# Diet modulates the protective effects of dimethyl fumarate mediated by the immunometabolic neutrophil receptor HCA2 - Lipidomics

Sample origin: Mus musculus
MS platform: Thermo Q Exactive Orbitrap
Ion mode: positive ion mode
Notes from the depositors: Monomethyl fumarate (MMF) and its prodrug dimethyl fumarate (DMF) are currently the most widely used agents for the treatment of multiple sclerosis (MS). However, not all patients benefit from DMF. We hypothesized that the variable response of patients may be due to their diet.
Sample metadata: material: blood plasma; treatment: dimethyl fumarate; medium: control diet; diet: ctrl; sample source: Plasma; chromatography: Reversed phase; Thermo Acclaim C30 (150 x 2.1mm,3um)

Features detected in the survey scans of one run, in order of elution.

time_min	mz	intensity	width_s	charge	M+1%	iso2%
7.74	1634.1095	9.2e6	12	1	105	54
7.74	1612.1278	7.9e6	12	1	92	52
7.74	844.5213	3.3e6	17	1	55	-
7.74	1206.3216	2.3e6	12	2	126	-
7.74	734.5746	2.1e6	15	-	-	-
7.74	1652.0776	1.7e6	14	1	90	-
7.74	913.5260	1.6e6	14	-	-	-
7.74	964.5219	1.4e6	14	1	58	-
7.74	572.5239	1.3e6	12	-	-	-
7.74	865.6200	8.5e5	14	1	46	-
7.74	1609.6037	8.4e5	24	-	-	-
7.74	886.5055	8.1e5	11	-	-	-
7.74	1032.5075	7.2e5	11	1	57	-
7.74	1240.3203	6.7e5	9	1	80	-
7.74	817.5528	6.2e5	17	-	-	-
7.74	910.5510	5.6e5	9	-	-	-
7.74	704.5733	3.3e5	12	-	-	-
7.79	1608.0944	4.5e6	12	1	98	-
7.79	1536.0925	3.1e6	22	1	84	-
7.79	1558.0778	2.0e6	19	1	107	-
7.79	840.5495	1.5e6	21	1	47	-
7.79	1218.8230	1.1e6	12	2	85	-
7.79	1597.1001	1.0e6	15	-	-	-
7.79	887.5097	9.1e5	17	1	45	-
7.79	1205.8145	8.7e5	9	-	-	-
7.79	1676.0807	7.2e5	29	1	98	-
7.79	1193.3129	6.8e5	15	2	186	-
7.79	769.4765	3.0e5	12	-	-	-
7.84	881.5131	8.7e6	11	1	56	14
7.84	903.4962	3.2e6	11	-	-	-
7.84	1741.0413	1.8e6	8	-	-	-
7.84	1661.0533	1.6e6	22	-	-	-
7.84	764.5579	1.4e6	11	-	-	-
7.84	741.5521	1.3e6	14	-	-	-
7.84	1615.0724	1.1e6	18	1	116	-
7.84	1710.0577	1.1e6	11	-	-	-
7.84	496.3383	9.0e5	15	-	-	-
7.84	1582.0787	8.6e5	25	1	139	-
7.89	859.5304	8.5e6	11	1	53	19
7.89	1685.0524	2.8e6	12	1	103	86
7.89	1688.0737	1.8e6	18	-	-	-
7.89	1718.0587	1.7e6	18	1	130	67
7.89	1735.0863	1.4e6	11	-	-	-
7.89	958.6654	1.3e6	21	2	111	-
7.89	1686.5602	1.2e6	15	2	212	-
7.89	1245.3028	7.6e5	18	-	-	-
7.89	802.5922	6.7e5	28	-	-	-
7.93	1641.0891	9.0e6	12	1	87	47
7.93	803.6032	7.1e6	15	1	52	-
7.93	1610.1071	5.3e6	25	1	94	-
7.93	1663.0703	4.3e6	15	1	118	94
7.93	1194.3232	2.3e6	12	2	85	-
7.93	1207.8317	1.8e6	28	2	82	-
7.93	1585.6025	1.7e6	18	-	-	-
7.93	718.5360	1.6e6	15	-	-	-
7.93	936.6509	1.5e6	18	2	87	-
7.93	841.6171	1.4e6	19	1	57	-
7.93	1635.5801	1.3e6	9	1	144	86
7.93	715.5750	1.3e6	18	-	-	-
7.93	738.5408	1.3e6	15	-	-	-
7.93	1625.0875	1.2e6	13	2	125	-
7.93	1623.5850	1.1e6	13	2	98	-
7.93	2368.6790	9.6e5	13	-	-	-
7.93	825.5873	8.0e5	15	-	-	-
7.93	1598.1046	8.0e5	25	2	195	-
7.93	1065.7015	7.3e5	13	-	-	-
7.93	714.5058	6.6e5	16	-	-	-
7.93	1674.0703	6.3e5	25	-	-	-
7.93	1678.0804	6.0e5	16	-	-	-
7.93	1685.5607	5.5e5	11	-	-	-
7.93	1729.0446	4.5e5	19	-	-	-
7.98	1195.3286	7.4e6	13	2	99	-
7.98	1560.0942	6.4e6	19	1	102	-
7.98	586.4365	5.9e6	13	-	-	-
7.98	1667.1046	4.6e6	15	1	96	59
7.98	1586.6093	4.4e6	13	1	77	-
7.98	820.5236	3.9e6	19	1	55	-
7.98	885.5458	3.5e6	16	1	67	22
7.98	907.5297	3.3e6	16	1	48	23
7.98	1689.0846	3.3e6	15	1	85	52
7.98	1654.0951	2.7e6	13	1	94	38
7.98	1550.1117	2.6e6	10	1	83	47
7.98	1182.3224	2.3e6	15	2	117	-
7.98	1711.0698	2.2e6	13	1	85	53
7.98	805.0517	2.1e6	22	1	34	-
7.98	1573.6012	1.8e6	13	2	186	-
7.98	1229.8290	1.8e6	13	2	85	-
7.98	1629.0922	1.8e6	13	-	-	-
7.98	1576.1207	1.7e6	13	-	-	-
7.98	1572.0950	1.6e6	16	1	133	-
7.98	914.6370	1.5e6	22	2	78	-
7.98	826.5914	1.1e6	33	-	-	-
7.98	1648.5884	1.0e6	16	2	158	-
7.98	794.0571	9.6e5	16	-	-	-
7.98	1672.0744	9.5e5	19	-	-	-
7.98	1603.0803	7.7e5	22	-	-	-
7.98	1696.0632	6.5e5	19	-	-	-
7.98	1579.0863	6.3e5	25	-	-	-
7.98	1259.3103	5.1e5	25	-	-	-
7.98	1169.3161	4.2e5	41	-	-	-
8.04	835.5319	3.9e6	13	-	-	-
8.04	1617.0894	3.3e6	13	1	96	65
8.04	790.5338	3.0e6	16	1	59	-
8.04	1639.0718	2.9e6	31	1	85	-
8.04	764.5227	2.4e6	13	1	58	-
8.04	889.5257	1.6e6	22	1	60	-
8.04	1662.0587	1.6e6	34	-	-	-
8.04	810.5970	1.4e6	13	1	44	-
8.04	814.5690	1.1e6	13	-	-	-
8.04	929.5085	9.6e5	16	-	-	-
8.04	745.4790	9.5e5	16	-	-	-
8.04	760.5871	8.9e5	16	-	-	-
8.04	1721.0655	7.6e5	22	-	-	-
8.04	1651.0776	5.8e5	19	-	-	-
8.04	1743.0461	5.5e5	18	1	141	-
8.04	1765.0315	3.4e5	19	-	-	-
8.10	852.5582	9.2e6	13	1	54	55
8.10	857.5142	4.2e6	13	1	58	-
8.10	879.4945	2.0e6	13	1	49	-
8.10	940.5225	1.2e6	19	1	55	-
8.10	947.4823	9.7e5	10	-	-	-
8.10	862.5059	8.7e5	16	-	-	-
8.10	1008.5115	5.5e5	22	1	45	-
8.10	256.2995	2.7e5	187	-	-	-
8.16	882.5979	2.3e6	22	1	48	-
8.16	893.1307	8.3e5	15	-	-	-
8.16	1648.0507	8.1e5	12	-	-	-
8.16	1604.0841	6.3e5	41	-	-	-
8.16	829.6789	5.3e5	12	-	-	-
8.16	893.6333	3.5e5	12	-	-	-
8.21	601.5187	9.0e6	12	1	45	9
8.21	623.5032	8.8e6	15	1	40	-
8.21	839.5527	3.7e6	15	1	63	-
8.21	816.5503	3.3e6	15	1	44	-
8.21	883.5316	2.1e6	12	1	66	-
8.21	879.5765	1.8e6	15	1	48	-
8.21	822.5251	1.6e6	22	1	40	16
8.21	905.5128	1.3e6	12	-	-	-
8.21	1476.8571	1.2e6	12	1	88	-
8.21	1493.8844	8.0e5	12	1	68	-
8.21	862.5506	6.4e5	12	-	-	-
8.21	1498.8401	5.9e5	12	-	-	-
8.21	922.5529	4.4e5	12	-	-	-
8.25	816.5892	6.6e6	14	1	52	-
8.25	846.5224	3.9e6	18	-	-	-
8.25	740.5593	2.6e6	20	-	-	-
8.25	822.6005	8.3e5	11	-	-	-
8.25	719.4618	2.5e5	12	-	-	-
8.30	1199.7730	1.0e7	8	-	-	-
8.30	740.5223	4.2e6	11	-	-	-
8.30	649.5170	2.2e6	11	1	44	-
8.30	859.6022	1.5e6	11	-	-	-
8.30	827.5979	1.3e6	25	-	-	-
8.30	714.5419	7.0e5	11	-	-	-
8.35	1550.1106	9.8e6	11	1	94	43
8.35	766.5726	4.9e6	17	1	32	-
8.35	1983.3527	1.8e6	13	-	-	-
8.35	1546.0854	1.3e6	8	-	-	-
8.39	1587.5887	4.1e6	8	1	141	-
8.39	1604.0947	2.1e6	35	-	-	-
8.39	2042.3753	1.8e6	11	-	-	-
8.39	820.5793	1.5e6	8	-	-	-
8.39	2025.3861	1.5e6	11	2	224	-
8.39	845.5193	1.3e6	33	-	-	-
8.39	594.4855	6.5e5	18	-	-	-
8.44	2439.6640	8.6e6	11	1	196	-
8.44	1985.8911	8.2e6	11	2	137	-
8.44	2440.1684	7.8e6	11	2	216	-
8.44	1572.6242	7.5e6	15	1	43	-
8.44	1576.1265	7.1e6	18	1	92	49
8.44	2418.6889	7.0e6	11	-	-	-
8.44	2388.6703	6.2e6	11	2	145	-
8.44	1623.1163	5.4e6	11	2	180	-
8.44	1573.1242	5.4e6	8	1	43	-
8.44	1963.9091	4.8e6	11	-	-	-
8.44	2036.8842	4.6e6	11	2	215	-
8.44	1582.6134	4.5e6	15	2	158	-
8.44	1531.6177	4.4e6	11	2	280	-
8.44	685.5593	3.8e6	15	-	-	-
8.44	1934.9006	3.7e6	11	1	64	-
8.44	1934.3998	3.2e6	15	1	111	-
8.44	1571.6214	3.0e6	15	-	-	-
8.44	2417.6894	2.8e6	11	-	-	-
8.44	1974.4083	2.5e6	11	2	165	-
8.44	2337.1740	2.4e6	11	2	274	-
8.44	2014.8997	2.3e6	15	2	206	-
8.44	1220.3405	2.2e6	15	2	204	-
8.44	2072.3853	2.2e6	11	-	-	-
8.44	1652.0902	1.9e6	21	1	134	92
8.44	2428.6727	1.8e6	15	2	179	-
8.44	2394.6721	1.4e6	11	-	-	-
8.44	2421.6846	1.3e6	11	-	-	-
8.44	865.6196	1.0e6	24	-	-	-
8.47	1406.1372	7.7e6	15	1	90	-
8.47	2050.8981	5.6e6	15	1	77	-
8.47	2338.6814	5.1e6	11	-	-	-
8.47	2454.1858	4.6e6	12	-	-	-
8.47	1180.3350	4.5e6	15	-	-	-
8.47	2453.6726	3.8e6	12	1	74	-
8.47	776.5759	3.7e6	12	-	-	-
